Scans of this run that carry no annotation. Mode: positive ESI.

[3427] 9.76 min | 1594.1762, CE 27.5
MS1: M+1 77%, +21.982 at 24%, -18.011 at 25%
124.9997;0.021 184.0739;1.000 185.0769;0.032 198.0896;0.020 810.6077;0.023

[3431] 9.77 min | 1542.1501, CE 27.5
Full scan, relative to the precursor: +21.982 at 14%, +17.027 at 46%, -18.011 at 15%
125.0003;0.027 184.0739;1.000 185.0774;0.062

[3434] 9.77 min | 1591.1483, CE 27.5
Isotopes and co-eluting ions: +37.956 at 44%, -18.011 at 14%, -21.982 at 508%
110.4124;0.035 122.0446;0.036 146.9823;0.639 184.0740;1.000 191.5450;0.054
194.9848;0.061 198.0894;0.153 601.5258;0.171 602.5250;0.134 623.5043;0.946
624.5079;0.453 626.6798;0.080 649.5217;0.130 747.4946;0.350 748.4988;0.320
786.9426;0.073 806.5720;0.246 807.5760;0.137 1445.7217;0.086 1511.5459;0.083

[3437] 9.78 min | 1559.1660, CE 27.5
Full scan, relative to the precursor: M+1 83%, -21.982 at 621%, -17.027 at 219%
124.9997;0.042 146.9820;0.199 153.5577;0.020 178.9574;0.020 184.0739;1.000
185.0771;0.089 198.0887;0.036 233.0221;0.021 287.3577;0.023 345.7809;0.026
379.8185;0.028 505.4291;0.030 570.5523;0.060 592.5325;0.162 601.5181;0.034
623.5066;0.238 716.5241;0.112 721.5699;0.029 747.4949;0.136 775.5963;0.110
805.8497;0.028 806.5695;0.103 1263.4423;0.031

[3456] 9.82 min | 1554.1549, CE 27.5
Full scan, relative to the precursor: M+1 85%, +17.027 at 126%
119.6228;0.023 124.9993;0.035 146.9819;0.098 148.0503;0.023 150.4124;0.023
174.5888;0.027 184.0739;1.000 185.0775;0.031 225.6511;0.028 229.9374;0.033
259.9488;0.037 336.2868;0.034 438.0764;0.046 623.5010;0.068 694.0577;0.049
930.5459;0.048

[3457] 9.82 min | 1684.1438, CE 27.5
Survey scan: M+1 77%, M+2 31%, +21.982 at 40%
124.9996;0.045 136.2278;0.031 136.4330;0.034 140.2492;0.033 146.9817;0.084
172.1286;0.036 184.0738;1.000 194.3116;0.038 279.0067;0.055 283.0154;0.052
293.1600;0.045 318.4505;0.043 367.1331;0.046 395.1952;0.060 512.3320;0.053
932.7748;0.061

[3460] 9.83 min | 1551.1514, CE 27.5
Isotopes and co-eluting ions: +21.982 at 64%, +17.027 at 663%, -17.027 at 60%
124.9997;0.030 184.0739;1.000 185.0769;0.101 222.9050;0.021 275.3242;0.023
336.4171;0.026 364.5149;0.031 380.2890;0.025 520.7604;0.027

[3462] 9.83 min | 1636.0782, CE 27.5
137.6758;0.060 140.1614;0.049 144.8446;0.047 145.8711;0.050 146.9819;0.095
147.1218;0.046 154.9835;0.047 184.0738;1.000 190.4090;0.059 289.9164;0.059
346.0775;0.069 385.2737;0.091 386.6629;0.070 523.1386;0.083 551.0818;0.090
658.1888;0.079 834.3589;0.083

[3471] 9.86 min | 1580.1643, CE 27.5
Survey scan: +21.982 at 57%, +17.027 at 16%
124.9997;0.020 146.9820;0.024 184.0738;1.000 623.5091;0.026

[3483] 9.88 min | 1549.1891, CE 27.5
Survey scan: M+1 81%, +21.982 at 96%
121.6342;0.023 146.9819;0.050 163.7447;0.030 184.0739;1.000 256.8478;0.040
306.8845;0.040 440.9316;0.049 635.5023;0.046 865.9789;0.049 975.8792;0.056
1079.9376;0.053

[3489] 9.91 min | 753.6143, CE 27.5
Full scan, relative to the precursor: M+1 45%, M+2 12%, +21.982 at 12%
86.0966;0.033 184.0740;1.000

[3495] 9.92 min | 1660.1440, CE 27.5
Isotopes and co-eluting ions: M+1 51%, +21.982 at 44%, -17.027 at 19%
146.9818;0.095 157.7636;0.033 160.4435;0.038 165.7762;0.035 169.9389;0.033
180.6099;0.044 184.0739;1.000 576.2056;0.063 592.5345;0.089 623.5039;0.070
649.8770;0.062 682.3325;0.058

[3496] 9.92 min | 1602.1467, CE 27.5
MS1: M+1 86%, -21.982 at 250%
110.3438;0.097 123.2362;0.100 146.9821;0.642 184.0740;1.000 336.2186;0.183
439.5563;0.163 613.5394;0.188 623.5062;0.579 635.5052;0.722 747.4962;0.271
759.4961;0.384 895.1746;0.212

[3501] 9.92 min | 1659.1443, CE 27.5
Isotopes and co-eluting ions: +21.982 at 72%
139.4386;0.041 179.5931;0.047 184.0739;1.000 189.0874;0.049 244.5783;0.063
255.9250;0.054 309.8125;0.057 321.7598;0.073 348.7990;0.058 419.4350;0.059
464.5434;0.065 590.5263;0.072 595.2729;0.067

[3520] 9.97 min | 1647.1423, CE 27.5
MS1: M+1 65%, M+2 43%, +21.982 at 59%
129.7289;0.047 130.0097;0.050 146.9819;0.054 147.6088;0.047 161.1079;0.055
170.9636;0.057 184.0741;1.000 201.6721;0.061 349.9160;0.069 517.0534;0.084
851.8428;0.084 875.0178;0.093 1032.8077;0.106 1536.1165;0.110

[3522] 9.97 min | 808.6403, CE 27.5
86.0966;0.044 146.9821;0.023 184.0740;1.000 185.0772;0.038

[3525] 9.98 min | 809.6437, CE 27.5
86.0966;0.047 184.0740;1.000 185.0774;0.132

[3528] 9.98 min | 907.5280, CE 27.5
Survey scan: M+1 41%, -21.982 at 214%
87.0446;0.036 89.0598;0.087 91.9507;0.168 107.9769;0.034 109.1002;0.037
114.0936;0.036 125.8453;0.035 268.9795;0.050 286.9909;1.000 305.0022;0.070
309.2776;0.083 907.5336;0.193

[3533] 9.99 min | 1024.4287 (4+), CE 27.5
309.2793;1.000 310.2831;0.245 388.9342;0.096 458.2665;0.100 464.7992;0.105
501.6797;0.105 525.3798;0.109 902.1177;0.120 1545.1614;0.167 1586.2180;0.174
2287.6497;0.129 2831.2288;0.133 3448.3154;0.155

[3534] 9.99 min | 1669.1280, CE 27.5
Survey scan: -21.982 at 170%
126.6295;0.247 142.9196;0.286 146.5463;0.263 146.9820;0.573 152.1938;0.264
152.5164;0.315 158.1216;0.278 166.7752;0.297 184.0734;1.000 194.9373;0.335
213.7286;0.383 285.3210;0.445 326.7472;0.462 373.8707;0.418 409.9205;0.450

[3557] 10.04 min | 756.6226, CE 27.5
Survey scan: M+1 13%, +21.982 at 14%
86.0968;0.057 91.9531;0.042 146.9820;0.093 184.0739;1.000 185.0775;0.163
186.0790;0.127 573.4855;0.029

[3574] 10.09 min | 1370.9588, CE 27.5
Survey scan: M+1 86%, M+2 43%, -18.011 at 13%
311.1354;0.053 439.2053;0.067 495.2668;0.577 551.3312;1.000 607.3939;0.908
663.4565;0.520

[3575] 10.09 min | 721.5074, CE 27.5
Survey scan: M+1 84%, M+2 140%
59.0609;1.000 91.9495;0.024 184.0739;0.088 185.0775;0.024

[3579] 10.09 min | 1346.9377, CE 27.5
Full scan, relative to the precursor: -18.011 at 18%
106.0686;0.097 249.9531;0.105 266.0083;0.102 495.2677;0.394 496.2722;0.321
497.2737;0.304 498.2763;0.146 549.6085;0.123 551.3299;0.208 552.3357;0.524
553.3409;0.562 554.3375;0.316 607.3917;0.210 608.3932;0.426 609.4028;0.588
610.3985;0.298 664.4585;0.171 665.4572;0.130 669.2733;0.125 685.4386;1.000
691.3469;0.125 1086.4303;0.131

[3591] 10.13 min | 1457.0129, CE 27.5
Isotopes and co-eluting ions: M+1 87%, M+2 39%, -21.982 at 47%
146.9823;0.696 163.1145;0.044 182.9517;0.038 184.0739;0.482 283.2222;0.043
411.2129;0.042 411.3794;0.043 465.2402;0.082 589.5238;0.319 611.5031;1.000
612.3291;0.047 735.4941;0.415 794.5761;0.296 872.9385;0.054

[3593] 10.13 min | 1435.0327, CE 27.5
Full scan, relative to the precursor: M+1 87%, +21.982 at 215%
129.8235;0.026 146.9829;0.029 162.8678;0.022 171.1225;0.027 179.8167;0.024
184.0739;1.000 387.9266;0.025 735.9078;0.027 798.8465;0.025 847.6451;0.028
1194.2367;0.032

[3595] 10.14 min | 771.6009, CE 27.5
86.0966;0.051 184.0740;1.000 185.0776;0.209 186.0785;0.148 187.0813;0.022

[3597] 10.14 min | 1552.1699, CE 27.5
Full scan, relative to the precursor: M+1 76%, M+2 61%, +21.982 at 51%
124.9998;0.027 146.9816;0.100 184.0739;1.000 193.7470;0.020 198.0894;0.034
219.9893;0.024 275.2374;0.028 298.4388;0.023 307.7943;0.023 379.2856;0.025
597.4850;0.061 611.5045;0.102 735.4978;0.062 794.5681;0.054 958.0222;0.034
1163.6577;0.032

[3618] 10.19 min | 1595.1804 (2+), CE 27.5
260.5908;0.389 336.3908;0.489 368.0157;0.404 583.6172;0.527 611.5000;0.822
649.5167;0.642 685.9973;0.505 716.8661;0.505 718.5427;0.471 731.5019;0.657
732.5069;0.567 794.5714;0.758 795.5790;0.627 816.5886;1.000 1464.4395;0.613
2595.4998;0.739

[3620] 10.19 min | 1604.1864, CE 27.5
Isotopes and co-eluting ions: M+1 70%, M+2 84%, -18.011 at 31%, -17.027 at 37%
114.3600;0.027 121.3235;0.036 124.9991;0.036 146.9820;0.220 184.0739;1.000
191.6485;0.040 198.0888;0.039 231.8390;0.040 336.2411;0.044 611.5035;0.106
649.5240;0.155 735.5005;0.128 773.5094;0.068 794.5773;0.059 1476.6644;0.070

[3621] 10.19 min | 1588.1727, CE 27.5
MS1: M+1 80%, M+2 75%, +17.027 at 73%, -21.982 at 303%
124.1906;0.042 130.1987;0.037 139.9127;0.042 145.2786;0.053 146.9819;0.164
184.0740;1.000 198.0885;0.072 239.7211;0.061 283.6100;0.065 611.5037;0.162
616.8870;0.079 633.5207;0.116 757.5184;0.260 884.4749;0.082 999.5021;0.089
1554.4561;0.099

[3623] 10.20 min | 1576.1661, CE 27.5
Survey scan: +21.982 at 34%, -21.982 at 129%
146.9819;0.264 184.0739;1.000 261.9604;0.097 275.5731;0.117 396.9119;0.125
611.5032;0.193 630.4274;0.142 731.5026;0.151 806.8729;0.143 1064.7499;0.156
1164.8992;0.155

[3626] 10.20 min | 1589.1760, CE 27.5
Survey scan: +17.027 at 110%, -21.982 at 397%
132.1155;0.057 135.7565;0.047 146.9817;0.274 146.9916;0.041 177.5714;0.046
184.0737;1.000 185.0764;0.080 186.2702;0.056 196.9031;0.055 215.5896;0.061
359.3345;0.077 513.2275;0.083 599.5799;0.095 611.4948;0.108 667.7458;0.091
673.4769;0.087 731.5021;0.087 821.7314;0.098 966.7272;0.110

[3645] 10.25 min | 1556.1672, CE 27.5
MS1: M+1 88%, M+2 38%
124.9997;0.030 146.9815;0.037 184.0738;1.000 198.0883;0.021 480.1507;0.022
952.8220;0.031 1036.9725;0.027

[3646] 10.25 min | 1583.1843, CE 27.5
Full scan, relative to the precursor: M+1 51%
125.0000;0.030 146.9815;0.044 184.0739;1.000 185.0771;0.052 198.0893;0.029
201.4963;0.022 243.1608;0.021 248.9298;0.021 357.7780;0.028 385.3546;0.027
572.6414;0.028 611.5099;0.036 623.5062;0.032 735.4885;0.035 1127.6550;0.030
1384.8964;0.039

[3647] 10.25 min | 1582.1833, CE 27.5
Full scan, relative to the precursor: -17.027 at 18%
125.0001;0.046 146.9817;0.056 184.0739;1.000 231.9513;0.022 254.8407;0.023
304.9700;0.027 482.7849;0.028 616.7936;0.032 674.5255;0.029 675.5289;0.034
1135.7384;0.035

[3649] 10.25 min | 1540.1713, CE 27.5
125.0005;0.049 146.9821;0.039 182.9047;0.026 184.0739;1.000 213.4667;0.024
530.6187;0.024 772.5844;0.028 781.2286;0.027 793.1823;0.029 1102.8982;0.028

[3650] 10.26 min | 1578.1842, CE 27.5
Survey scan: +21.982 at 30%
146.9817;0.061 184.0739;1.000 326.4749;0.023 596.4432;0.028 623.5092;0.048
673.5082;0.041 794.5732;0.039

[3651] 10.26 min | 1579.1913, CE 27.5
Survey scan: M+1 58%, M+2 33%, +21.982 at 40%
125.0003;0.037 146.9817;0.072 165.1273;0.020 184.0739;1.000 185.0766;0.040
198.0884;0.022 219.3010;0.025 421.4277;0.028 611.5005;0.049 623.5076;0.037
624.5108;0.034 685.8004;0.030 806.5874;0.042 989.6715;0.031

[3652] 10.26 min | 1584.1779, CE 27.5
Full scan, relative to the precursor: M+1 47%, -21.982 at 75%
146.9821;0.038 184.0739;1.000 185.0770;0.063 309.0175;0.025 673.5082;0.035
731.5004;0.036 778.8834;0.030 834.6008;0.040 1448.5161;0.034

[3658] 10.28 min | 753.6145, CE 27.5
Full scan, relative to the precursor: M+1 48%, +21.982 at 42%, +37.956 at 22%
86.0966;0.043 184.0740;1.000 570.5256;0.025

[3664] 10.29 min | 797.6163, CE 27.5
86.0967;0.050 91.9502;0.042 146.9821;0.041 184.0739;1.000 185.0775;0.203
186.0784;0.091 673.5178;0.029

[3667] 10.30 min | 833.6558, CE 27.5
86.0967;0.056 146.9822;0.045 184.0740;1.000 650.5206;0.034

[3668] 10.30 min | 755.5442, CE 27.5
86.0967;0.058 91.9488;0.051 91.9545;0.030 184.0739;1.000 185.0776;0.258
186.0786;0.082 327.2914;0.024 328.2939;0.036 495.0602;0.021 572.5240;0.044
614.5269;0.039

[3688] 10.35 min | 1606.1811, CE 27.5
125.0003;0.037 184.0740;1.000 185.0777;0.057 673.5226;0.026 674.5240;0.025

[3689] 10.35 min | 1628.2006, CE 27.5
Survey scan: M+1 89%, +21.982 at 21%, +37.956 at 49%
124.9997;0.033 146.9821;0.073 184.0739;1.000 185.0777;0.054 198.0891;0.038
611.5030;0.044 612.5074;0.028 673.5164;0.154 674.5237;0.089 797.5094;0.061
798.5168;0.045 856.5855;0.041

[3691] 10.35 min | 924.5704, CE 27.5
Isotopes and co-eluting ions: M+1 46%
86.0967;0.247 89.0602;0.033 91.9507;0.137 146.9822;0.401 302.2747;0.020
309.2795;0.030 513.2364;0.022 651.5390;0.079 673.5192;1.000 673.6376;0.026
797.5121;0.280 856.5897;0.118

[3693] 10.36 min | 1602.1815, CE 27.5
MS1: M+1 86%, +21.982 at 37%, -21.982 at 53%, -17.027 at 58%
124.9998;0.022 146.9816;0.023 184.0739;1.000 550.5931;0.022 673.5230;0.042
674.5262;0.032 675.5383;0.022 707.4916;0.024 1063.6396;0.029 1204.5814;0.026
1514.3898;0.027

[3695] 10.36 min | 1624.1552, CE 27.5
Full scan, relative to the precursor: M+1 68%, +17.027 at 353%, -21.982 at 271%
121.3505;0.051 133.9621;0.073 146.9818;0.238 155.5980;0.064 184.0742;1.000
217.0682;0.063 369.7564;0.106 387.0492;0.097 673.5173;0.514 731.5061;0.151
797.5140;0.192 817.6826;0.113 856.5758;0.132 1141.6614;0.116 1502.0446;0.107

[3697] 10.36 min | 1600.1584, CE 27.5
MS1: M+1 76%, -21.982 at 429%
121.8623;0.159 124.9989;0.135 146.9819;0.427 154.2301;0.131 184.0739;1.000
190.4842;0.142 263.0892;0.185 287.6474;0.208 296.6245;0.177 460.3426;0.194
561.5264;0.298 652.5684;0.245 673.5222;0.929 707.4987;0.483 1479.8800;0.283

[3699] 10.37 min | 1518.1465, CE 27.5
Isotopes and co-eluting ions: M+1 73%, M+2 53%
109.7581;0.043 145.5497;0.055 180.5363;0.048 184.0740;1.000 224.7319;0.045
263.1758;0.052 280.5191;0.051 294.1258;0.056 427.3104;0.053 506.9338;0.057
533.9177;0.063 1347.6027;0.069

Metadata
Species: Mus musculus
Instrument: Thermo Q Exactive Orbitrap
Study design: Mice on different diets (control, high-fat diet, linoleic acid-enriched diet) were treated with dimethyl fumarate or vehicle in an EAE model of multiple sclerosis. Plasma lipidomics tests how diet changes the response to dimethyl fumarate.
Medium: control diet
Treatment: vehicle
Material: blood plasma
Sample: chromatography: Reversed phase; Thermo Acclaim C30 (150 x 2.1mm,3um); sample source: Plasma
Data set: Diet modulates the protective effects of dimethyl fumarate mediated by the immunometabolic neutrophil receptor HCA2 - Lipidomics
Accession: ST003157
